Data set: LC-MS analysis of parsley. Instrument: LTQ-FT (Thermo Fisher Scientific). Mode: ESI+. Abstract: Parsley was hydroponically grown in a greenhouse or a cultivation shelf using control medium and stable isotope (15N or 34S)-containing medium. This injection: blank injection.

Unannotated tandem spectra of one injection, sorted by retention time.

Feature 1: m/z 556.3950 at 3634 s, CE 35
171.133 (4), 340.690 (4), 341.316 (86), 369.342 (100), 383.308 (8), 487.129 (3), 496.409 (6), 512.819 (5), 538.476 (10)

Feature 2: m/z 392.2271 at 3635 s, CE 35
113.107 (8), 148.976 (100), 150.031 (72), 166.934 (19), 167.870 (10), 226.809 (4), 269.043 (5), 279.010 (30), 280.053 (50), 295.152 (3), 329.166 (4), 331.308 (3), 350.058 (4), 351.309 (3), 354.041 (4), 369.032 (4), 374.399 (58), 375.179 (24)

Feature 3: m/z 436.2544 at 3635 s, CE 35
123.002 (15), 136.995 (13), 148.931 (13), 169.021 (13), 193.060 (16), 210.898 (12), 224.997 (14), 241.799 (31), 287.138 (15), 307.344 (11), 336.416 (10), 377.186 (37), 390.112 (12), 390.975 (70), 400.775 (10), 401.470 (87), 418.349 (100), 419.078 (48)

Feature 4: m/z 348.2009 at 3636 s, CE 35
158.982 (10), 163.032 (9), 183.106 (16), 218.060 (9), 280.741 (10), 285.183 (12), 288.269 (13), 289.216 (12), 290.310 (8), 299.307 (36), 302.030 (15), 303.779 (9), 307.147 (13), 313.280 (49), 320.167 (13), 330.264 (100), 331.218 (80), 338.732 (11)

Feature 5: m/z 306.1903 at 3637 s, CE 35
111.091 (22), 112.985 (26), 121.032 (6), 130.850 (9), 140.817 (8), 156.940 (10), 170.889 (13), 245.983 (17), 247.783 (19), 257.002 (12), 259.924 (15), 264.930 (38), 269.314 (14), 271.300 (27), 283.107 (10), 288.278 (100), 289.047 (77), 296.904 (82)

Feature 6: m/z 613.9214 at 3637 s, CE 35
280.881 (30), 307.305 (23), 324.263 (40), 339.238 (53), 365.678 (25), 427.336 (33), 450.953 (37), 452.963 (30), 471.419 (40), 476.776 (17), 479.432 (28), 495.350 (23), 512.190 (30), 560.208 (17), 568.079 (30), 582.943 (26), 595.440 (100), 604.585 (20)

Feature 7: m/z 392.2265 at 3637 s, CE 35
121.016 (6), 123.073 (6), 149.032 (95), 150.025 (100), 151.093 (5), 155.059 (7), 166.899 (33), 169.049 (9), 184.125 (5), 278.911 (25), 280.069 (36), 311.929 (8), 324.985 (14), 328.163 (8), 343.178 (6), 357.197 (16), 374.266 (40), 375.285 (9)

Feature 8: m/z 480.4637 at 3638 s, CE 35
175.043 (30), 187.158 (24), 240.903 (27), 307.302 (50), 393.321 (46), 397.181 (31), 402.843 (30), 417.101 (34), 420.858 (52), 422.090 (94), 423.045 (37), 434.926 (67), 439.299 (45), 445.147 (27), 462.023 (100), 462.879 (54), 464.439 (29), 466.870 (47)

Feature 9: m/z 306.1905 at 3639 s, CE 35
96.964 (24), 100.974 (14), 108.982 (6), 110.968 (26), 113.018 (46), 157.156 (7), 172.925 (10), 242.936 (9), 253.181 (7), 255.239 (7), 259.989 (10), 265.012 (74), 270.146 (48), 270.899 (33), 282.933 (15), 288.162 (100), 289.015 (94), 296.852 (33)

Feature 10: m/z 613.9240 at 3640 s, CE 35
209.050 (38), 326.058 (42), 335.021 (45), 381.416 (24), 383.005 (19), 384.358 (47), 395.319 (41), 398.861 (21), 409.303 (40), 419.466 (20), 427.474 (25), 455.352 (42), 473.245 (32), 484.454 (21), 553.531 (74), 568.199 (61), 595.368 (100), 597.540 (63)

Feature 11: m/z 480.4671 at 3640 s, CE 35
156.887 (29), 197.062 (32), 250.265 (35), 263.265 (29), 280.183 (62), 349.358 (45), 375.138 (30), 392.308 (60), 396.982 (28), 419.856 (79), 423.426 (30), 432.076 (33), 435.015 (43), 438.765 (39), 444.800 (100), 462.137 (83), 463.311 (71), 471.190 (38)

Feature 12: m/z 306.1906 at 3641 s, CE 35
96.856 (16), 100.951 (14), 111.039 (22), 112.969 (19), 171.224 (12), 243.133 (18), 255.263 (8), 257.069 (23), 260.202 (14), 264.984 (22), 270.198 (48), 270.915 (53), 275.161 (8), 282.820 (9), 287.280 (10), 288.186 (100), 288.987 (60), 296.968 (36)

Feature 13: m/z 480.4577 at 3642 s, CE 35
172.945 (23), 223.028 (29), 255.253 (16), 262.207 (38), 265.203 (17), 267.806 (20), 322.087 (16), 353.206 (26), 371.389 (18), 379.016 (19), 382.003 (27), 392.400 (66), 422.319 (18), 427.252 (18), 444.680 (87), 448.315 (60), 462.101 (69), 462.797 (100)

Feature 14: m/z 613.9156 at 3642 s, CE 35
224.952 (23), 270.139 (29), 291.298 (21), 339.157 (26), 341.397 (26), 351.283 (28), 354.005 (32), 369.037 (30), 415.275 (19), 441.343 (100), 462.024 (18), 501.594 (25), 569.145 (54), 579.283 (18), 581.553 (40), 586.944 (29), 595.487 (76), 596.480 (30)

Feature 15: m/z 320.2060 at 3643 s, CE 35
95.106 (10), 97.041 (11), 108.993 (14), 112.982 (29), 139.001 (17), 182.970 (11), 195.081 (30), 227.049 (40), 235.140 (24), 243.178 (32), 257.021 (21), 271.015 (22), 279.138 (27), 285.173 (21), 299.997 (10), 302.251 (100), 303.000 (79), 307.843 (16)

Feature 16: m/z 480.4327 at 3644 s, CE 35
170.999 (32), 251.048 (16), 267.021 (15), 277.260 (16), 310.345 (16), 321.673 (15), 339.222 (15), 347.036 (22), 349.092 (27), 351.246 (24), 407.176 (15), 410.682 (16), 419.240 (22), 421.355 (15), 437.211 (16), 444.859 (30), 462.111 (100), 463.062 (73)

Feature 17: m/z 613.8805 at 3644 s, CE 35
205.221 (43), 280.333 (46), 305.376 (32), 327.388 (35), 355.169 (35), 362.162 (100), 381.395 (37), 412.375 (29), 429.136 (59), 480.272 (25), 481.497 (41), 525.622 (60), 534.793 (27), 536.015 (33), 553.444 (39), 564.268 (58), 596.116 (100), 597.507 (32)

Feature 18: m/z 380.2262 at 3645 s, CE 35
196.028 (7), 211.256 (13), 219.215 (10), 287.329 (8), 292.280 (6), 320.136 (16), 321.242 (27), 326.235 (26), 331.075 (8), 339.255 (43), 343.024 (21), 344.378 (13), 345.192 (10), 345.854 (7), 356.652 (8), 362.226 (100), 363.179 (13), 371.293 (35)

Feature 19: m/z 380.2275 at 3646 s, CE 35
131.140 (7), 139.115 (9), 269.038 (4), 292.270 (6), 314.206 (5), 318.245 (5), 334.293 (7), 352.974 (3), 361.270 (8), 362.205 (100), 363.166 (5), 365.141 (5)

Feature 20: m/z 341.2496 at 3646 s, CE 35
109.076 (4), 121.062 (4), 135.042 (4), 209.199 (4), 247.279 (6), 305.168 (3), 323.161 (100)

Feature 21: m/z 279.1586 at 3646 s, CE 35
118.983 (6), 120.951 (6), 148.895 (32), 163.207 (5), 167.077 (5), 193.033 (13), 203.054 (7), 204.937 (100), 206.971 (5), 216.093 (8), 219.210 (6), 221.112 (39), 233.039 (5), 235.066 (11), 243.045 (10), 251.000 (11), 261.186 (30), 263.093 (15)

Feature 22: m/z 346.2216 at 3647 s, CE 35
123.080 (31), 169.200 (24), 214.053 (25), 251.103 (16), 256.107 (18), 268.976 (17), 272.119 (22), 283.081 (19), 293.213 (27), 297.006 (15), 299.965 (16), 305.149 (21), 309.994 (51), 311.053 (95), 315.309 (29), 318.034 (19), 326.742 (20), 329.246 (100)

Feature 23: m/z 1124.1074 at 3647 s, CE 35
992.273 (100)

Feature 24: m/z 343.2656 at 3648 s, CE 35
325.213 (100)

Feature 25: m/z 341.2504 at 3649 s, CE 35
108.959 (3), 135.032 (4), 147.076 (3), 208.997 (5), 247.311 (6), 305.181 (3), 323.336 (100)

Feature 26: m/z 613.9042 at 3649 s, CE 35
238.228 (14), 327.292 (15), 340.905 (34), 352.781 (21), 372.038 (15), 421.028 (16), 425.283 (16), 431.276 (21), 486.055 (13), 495.360 (15), 539.115 (16), 553.574 (15), 554.403 (46), 555.227 (20), 584.034 (14), 595.325 (100), 596.088 (25), 596.817 (20)

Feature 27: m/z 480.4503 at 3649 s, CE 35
209.241 (13), 222.092 (7), 227.088 (7), 281.064 (10), 336.692 (9), 344.980 (7), 348.891 (7), 351.218 (7), 373.402 (10), 391.320 (10), 393.452 (10), 407.988 (10), 419.371 (7), 420.722 (7), 422.151 (32), 442.215 (7), 445.050 (11), 462.792 (100)

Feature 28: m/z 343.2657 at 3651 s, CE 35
307.173 (5), 325.239 (100)

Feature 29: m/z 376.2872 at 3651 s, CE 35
168.917 (19), 191.198 (11), 238.888 (10), 240.900 (14), 251.103 (17), 287.983 (20), 293.002 (12), 298.906 (25), 300.208 (12), 327.278 (27), 330.189 (15), 334.711 (38), 340.778 (43), 345.251 (10), 345.930 (14), 358.372 (100), 359.279 (49), 363.424 (11)

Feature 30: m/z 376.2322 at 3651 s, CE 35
110.988 (35), 135.015 (17), 173.185 (26), 194.923 (15), 243.247 (19), 260.178 (27), 277.887 (31), 287.089 (32), 313.244 (22), 314.033 (18), 322.716 (22), 327.252 (37), 334.948 (83), 340.023 (74), 341.106 (52), 358.076 (63), 359.007 (100), 361.888 (16)

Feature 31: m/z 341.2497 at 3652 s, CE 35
295.151 (3), 323.240 (100)

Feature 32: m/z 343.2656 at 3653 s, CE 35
307.207 (4), 325.202 (100)

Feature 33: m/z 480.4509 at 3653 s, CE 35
185.072 (18), 215.073 (16), 285.090 (19), 289.890 (21), 327.244 (24), 341.397 (20), 351.292 (15), 367.438 (17), 390.924 (15), 424.101 (20), 434.027 (50), 436.058 (15), 437.872 (22), 444.124 (20), 444.816 (29), 462.094 (92), 463.026 (100), 470.912 (20)

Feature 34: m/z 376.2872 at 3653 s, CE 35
157.023 (15), 171.085 (7), 207.025 (7), 210.766 (8), 223.003 (9), 235.231 (12), 269.091 (11), 299.267 (18), 312.766 (26), 318.188 (9), 327.240 (33), 330.240 (9), 340.701 (84), 341.411 (11), 357.299 (7), 358.117 (100), 359.022 (90), 361.191 (8)

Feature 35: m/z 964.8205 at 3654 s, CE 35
423.098 (64), 505.307 (100)

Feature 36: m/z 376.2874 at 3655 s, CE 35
160.137 (12), 165.000 (16), 185.063 (12), 190.821 (17), 195.011 (31), 207.158 (16), 270.990 (13), 287.284 (11), 288.235 (12), 294.898 (19), 313.258 (37), 314.240 (14), 325.360 (10), 330.824 (17), 334.694 (37), 341.022 (60), 358.185 (100), 359.052 (92)

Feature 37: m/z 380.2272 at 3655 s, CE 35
113.108 (8), 137.023 (6), 139.092 (7), 185.124 (5), 244.760 (15), 248.303 (6), 250.284 (6), 264.154 (6), 266.250 (8), 274.252 (6), 278.077 (5), 296.194 (7), 320.696 (8), 332.203 (5), 339.026 (15), 344.748 (10), 361.303 (9), 362.213 (100)

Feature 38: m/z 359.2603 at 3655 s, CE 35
182.861 (4), 197.130 (3), 235.150 (3), 247.220 (5), 255.242 (5), 295.951 (3), 310.203 (3), 313.184 (6), 317.915 (7), 323.285 (19), 341.214 (100), 342.090 (7)

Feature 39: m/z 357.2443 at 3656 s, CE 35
208.922 (3), 315.938 (8), 321.189 (6), 339.283 (100)

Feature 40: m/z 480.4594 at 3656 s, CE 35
307.381 (17), 331.884 (9), 364.349 (9), 366.410 (14), 392.287 (28), 399.358 (10), 408.373 (16), 421.438 (14), 423.353 (9), 428.372 (13), 434.155 (25), 438.850 (22), 442.251 (17), 443.061 (10), 444.760 (25), 447.233 (15), 462.262 (100), 463.111 (46)

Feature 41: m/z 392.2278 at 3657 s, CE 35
136.996 (3), 149.007 (100), 149.980 (23), 167.109 (27), 168.074 (7), 170.947 (5), 260.286 (6), 279.012 (9), 280.168 (27), 302.878 (5), 329.834 (3), 343.827 (6), 350.962 (4), 356.781 (12), 374.053 (32), 375.104 (35)

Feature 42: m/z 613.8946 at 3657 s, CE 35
195.094 (29), 247.244 (23), 252.072 (29), 357.412 (57), 367.332 (57), 381.035 (54), 409.280 (49), 439.353 (24), 442.847 (23), 495.827 (71), 510.270 (45), 512.376 (24), 550.889 (28), 555.444 (71), 577.623 (58), 583.366 (26), 595.479 (40), 596.597 (100)

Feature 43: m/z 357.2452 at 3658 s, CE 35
311.211 (4), 321.185 (3), 339.282 (100)

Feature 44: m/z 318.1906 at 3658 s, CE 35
96.958 (7), 109.034 (4), 157.090 (12), 169.012 (4), 183.002 (5), 205.127 (5), 223.190 (4), 224.899 (8), 240.850 (16), 254.929 (9), 262.079 (7), 268.958 (6), 276.700 (12), 282.759 (25), 287.255 (4), 296.045 (5), 299.953 (23), 300.977 (100)

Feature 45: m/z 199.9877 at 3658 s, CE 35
83.040 (3), 98.032 (3), 158.843 (100), 183.140 (6)

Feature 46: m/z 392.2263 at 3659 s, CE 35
149.018 (100), 149.986 (46), 166.944 (20), 167.935 (14), 197.055 (4), 259.205 (3), 261.017 (16), 277.243 (7), 278.867 (20), 280.051 (32), 292.334 (4), 343.244 (5), 346.321 (6), 355.662 (6), 356.846 (9), 360.684 (3), 374.237 (30), 374.903 (22)

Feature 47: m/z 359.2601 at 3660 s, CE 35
197.197 (8), 231.281 (3), 247.277 (14), 251.088 (5), 256.159 (3), 276.068 (5), 300.096 (9), 300.949 (6), 312.747 (5), 317.107 (6), 318.063 (11), 323.248 (33), 327.102 (5), 328.970 (3), 341.112 (100), 342.314 (15), 343.394 (6)

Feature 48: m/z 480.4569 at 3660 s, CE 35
169.119 (12), 182.859 (17), 223.231 (12), 322.277 (13), 324.063 (13), 333.170 (18), 339.894 (21), 357.113 (13), 377.446 (19), 413.005 (36), 421.296 (20), 423.270 (47), 434.777 (23), 444.758 (80), 448.074 (38), 461.745 (100), 462.543 (49), 463.406 (52)

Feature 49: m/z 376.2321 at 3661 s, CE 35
122.146 (9), 139.018 (9), 140.951 (12), 151.124 (11), 175.973 (12), 201.905 (14), 238.120 (8), 284.205 (9), 313.131 (12), 314.137 (14), 327.308 (11), 330.997 (13), 334.983 (9), 340.267 (14), 341.166 (28), 344.775 (19), 358.247 (100), 359.138 (86)

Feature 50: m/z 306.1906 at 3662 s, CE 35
93.030 (6), 100.989 (13), 110.983 (12), 112.935 (21), 122.979 (12), 158.995 (5), 170.948 (8), 201.064 (12), 226.841 (6), 243.048 (11), 257.137 (18), 260.213 (11), 264.901 (25), 269.842 (13), 270.726 (28), 283.033 (11), 288.048 (63), 288.932 (100)

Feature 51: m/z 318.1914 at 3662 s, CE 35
99.037 (10), 101.057 (7), 136.969 (5), 141.140 (5), 154.975 (9), 165.062 (6), 183.028 (4), 227.068 (5), 240.992 (18), 258.158 (7), 264.828 (6), 269.123 (6), 274.199 (5), 283.023 (42), 287.203 (6), 300.120 (35), 300.952 (100), 309.749 (8)

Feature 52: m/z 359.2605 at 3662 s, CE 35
167.126 (4), 170.937 (4), 271.029 (6), 280.279 (3), 299.109 (6), 310.780 (3), 313.058 (10), 318.233 (3), 323.207 (34), 331.072 (4), 332.377 (4), 341.199 (100), 342.235 (26)

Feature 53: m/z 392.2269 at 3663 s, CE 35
113.071 (5), 148.956 (100), 150.004 (46), 167.050 (15), 167.886 (7), 170.978 (5), 213.005 (5), 278.931 (22), 279.968 (23), 333.031 (5), 342.905 (7), 346.119 (8), 350.946 (5), 355.698 (10), 357.010 (8), 374.257 (26), 375.011 (11), 378.825 (5)

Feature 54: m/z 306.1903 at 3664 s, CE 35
97.116 (42), 99.001 (20), 100.132 (10), 111.083 (14), 112.954 (70), 123.094 (15), 151.067 (10), 171.116 (75), 175.088 (17), 221.011 (18), 232.755 (15), 260.054 (68), 264.934 (92), 268.985 (13), 271.312 (43), 283.030 (12), 289.155 (100), 297.096 (34)

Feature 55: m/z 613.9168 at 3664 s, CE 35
235.017 (17), 261.163 (30), 282.027 (16), 341.264 (30), 353.434 (21), 356.193 (19), 381.390 (35), 389.069 (17), 412.234 (28), 439.156 (20), 443.479 (27), 495.868 (20), 497.370 (20), 514.895 (18), 540.264 (46), 567.791 (28), 595.164 (100), 597.263 (30)

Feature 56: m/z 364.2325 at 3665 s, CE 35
123.050 (15), 141.107 (16), 169.143 (19), 275.253 (20), 289.044 (11), 293.306 (11), 302.089 (18), 304.025 (20), 304.902 (17), 306.383 (11), 307.241 (30), 310.842 (9), 320.942 (11), 323.089 (20), 328.230 (9), 328.904 (17), 346.180 (100), 347.140 (48)

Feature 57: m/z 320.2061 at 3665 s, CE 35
96.999 (7), 99.078 (6), 112.935 (14), 121.061 (5), 123.146 (7), 195.041 (12), 201.192 (5), 215.124 (5), 227.066 (15), 250.101 (5), 271.046 (12), 275.058 (4), 279.072 (11), 285.208 (21), 296.746 (5), 299.765 (8), 302.204 (56), 302.995 (100)

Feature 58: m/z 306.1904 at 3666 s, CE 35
91.037 (6), 96.988 (15), 98.966 (8), 111.052 (14), 113.012 (56), 137.148 (8), 157.998 (9), 162.984 (8), 169.190 (10), 171.166 (6), 174.962 (6), 241.050 (7), 260.137 (9), 261.214 (8), 264.935 (60), 271.081 (28), 279.164 (15), 288.903 (100)

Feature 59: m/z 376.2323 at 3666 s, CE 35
168.991 (30), 181.119 (15), 243.749 (12), 253.077 (11), 256.219 (12), 279.235 (15), 288.219 (10), 291.987 (19), 297.337 (12), 312.287 (11), 320.151 (18), 327.240 (33), 330.035 (51), 332.974 (13), 341.192 (49), 343.915 (13), 358.003 (100), 358.936 (47)

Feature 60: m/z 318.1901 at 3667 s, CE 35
97.025 (10), 98.889 (7), 109.117 (6), 112.984 (7), 141.168 (7), 154.978 (9), 169.015 (10), 183.114 (5), 215.082 (10), 241.049 (12), 255.026 (5), 269.122 (9), 282.233 (8), 283.137 (24), 287.104 (10), 289.989 (5), 300.099 (42), 300.919 (100)

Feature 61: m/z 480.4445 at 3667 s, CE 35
194.975 (14), 233.816 (30), 247.120 (14), 251.117 (15), 265.030 (16), 292.304 (14), 293.058 (27), 311.288 (15), 334.233 (17), 335.219 (16), 420.481 (24), 421.951 (18), 423.394 (16), 438.524 (17), 444.086 (27), 457.121 (21), 462.414 (100), 463.142 (87)

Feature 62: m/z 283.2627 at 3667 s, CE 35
94.984 (17), 96.994 (5), 109.048 (15), 123.114 (10), 135.057 (20), 137.163 (7), 149.013 (9), 150.971 (5), 177.079 (5), 179.156 (5), 182.872 (8), 213.225 (4), 222.995 (6), 237.156 (6), 242.025 (12), 247.232 (35), 265.241 (100), 267.049 (14)

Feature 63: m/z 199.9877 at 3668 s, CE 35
158.873 (100)

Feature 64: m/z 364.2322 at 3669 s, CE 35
113.132 (9), 170.855 (10), 210.890 (8), 223.026 (10), 264.994 (9), 268.012 (8), 270.957 (9), 300.946 (24), 318.204 (18), 319.054 (12), 320.095 (14), 321.135 (8), 322.260 (13), 328.000 (15), 333.260 (10), 346.202 (100), 346.904 (12), 355.806 (9)

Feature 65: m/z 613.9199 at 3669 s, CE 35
235.189 (34), 249.968 (39), 289.857 (39), 311.180 (90), 312.677 (55), 322.372 (32), 342.116 (34), 353.282 (36), 355.318 (33), 362.448 (100), 371.077 (47), 423.341 (60), 441.384 (82), 451.296 (42), 453.272 (39), 553.319 (75), 579.135 (86), 595.038 (37)

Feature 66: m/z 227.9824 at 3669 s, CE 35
169.120 (6), 175.169 (10), 186.878 (100), 191.100 (5), 193.189 (10), 207.105 (7), 209.076 (7), 210.193 (15), 211.096 (13)

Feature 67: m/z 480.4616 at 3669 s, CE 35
186.223 (29), 237.167 (48), 295.074 (50), 338.027 (30), 363.294 (30), 366.719 (36), 381.055 (53), 392.176 (33), 411.058 (41), 420.130 (92), 421.059 (36), 422.760 (40), 423.492 (55), 435.925 (27), 443.717 (42), 462.331 (98), 463.452 (100), 464.210 (36)

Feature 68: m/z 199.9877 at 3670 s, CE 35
84.074 (3), 158.905 (100), 181.952 (5), 183.073 (7)

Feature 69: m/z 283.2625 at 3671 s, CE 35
81.011 (5), 95.024 (25), 109.055 (19), 121.022 (14), 123.029 (7), 135.100 (18), 155.037 (8), 165.093 (8), 194.958 (7), 209.050 (9), 211.141 (5), 225.163 (6), 227.091 (9), 237.182 (9), 241.774 (7), 247.198 (47), 265.220 (100), 267.053 (9)

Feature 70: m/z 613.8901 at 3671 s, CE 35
265.223 (25), 323.127 (25), 339.044 (27), 354.110 (24), 358.854 (43), 382.691 (27), 411.177 (50), 455.322 (100), 468.443 (21), 495.280 (19), 525.588 (70), 539.311 (35), 550.458 (25), 552.860 (25), 555.368 (35), 563.523 (24), 595.404 (28), 596.890 (20)

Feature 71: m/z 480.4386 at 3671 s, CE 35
177.038 (10), 220.187 (8), 308.207 (7), 311.268 (14), 325.251 (13), 336.250 (12), 369.194 (7), 387.423 (17), 391.451 (7), 402.864 (9), 421.032 (19), 434.096 (11), 444.834 (39), 449.955 (7), 459.093 (10), 462.264 (100), 463.064 (43), 471.429 (19)

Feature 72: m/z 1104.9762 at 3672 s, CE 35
957.260 (91), 1043.393 (100)

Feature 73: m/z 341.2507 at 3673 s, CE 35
121.041 (3), 135.098 (3), 305.334 (6), 323.167 (100)

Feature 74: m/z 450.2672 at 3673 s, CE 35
145.110 (13), 156.854 (18), 181.056 (14), 205.134 (24), 223.000 (22), 259.093 (13), 314.067 (17), 314.951 (20), 321.224 (19), 324.248 (13), 377.820 (14), 381.090 (16), 385.005 (23), 404.178 (14), 409.075 (32), 414.925 (90), 432.144 (100), 433.152 (88)
